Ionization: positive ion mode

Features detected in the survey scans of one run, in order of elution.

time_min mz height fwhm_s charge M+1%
7.68 795.593 3.5e3 4 - -
7.68 218.151 3.5e3 13 - -
7.68 221.224 3.5e3 3 - -
7.68 158.153 3.4e3 29 - -
7.68 135.115 3.4e3 3 - -
7.68 165.124 3.3e3 2 - -
7.68 105.069 2.8e3 3 - -
7.69 335.165 1.7e4 4 1 20
7.69 850.551 1.4e4 3 1 34
7.69 833.582 1.2e4 16 - -
7.69 848.543 8.9e3 4 1 34
7.69 856.577 7.8e3 4 1 37
7.69 393.198 7.1e3 3 - -
7.69 465.234 6.7e3 5 - -
7.69 803.522 6.3e3 4 - -
7.69 876.572 5.9e3 3 1 53
7.69 161.131 5.9e3 3 - -
7.69 341.163 5.7e3 4 - -
7.69 666.476 5.7e3 26 - -
7.69 360.222 5.5e3 3 - -
7.69 707.373 5.3e3 2 - -
7.69 189.163 5.3e3 3 - -
7.69 193.157 5.1e3 3 - -
7.69 746.480 4.9e3 2 - -
7.69 626.395 4.9e3 19 - -
7.69 207.172 4.8e3 3 - -
7.69 769.581 4.4e3 4 - -
7.69 179.143 4.2e3 3 - -
7.69 824.550 4.2e3 5 - -
7.69 814.568 4.1e3 4 - -
7.69 742.533 4.0e3 10 - -
7.69 793.564 3.9e3 3 - -
7.69 753.525 3.5e3 7 - -
7.69 629.552 3.5e3 3 - -
7.69 461.184 3.4e3 3 - -
7.69 818.596 3.1e3 5 - -
7.69 805.064 3.1e3 2 - -
7.69 334.166 2.9e3 3 - -
7.69 780.836 2.8e3 2 - -
7.69 721.471 2.6e3 3 - -
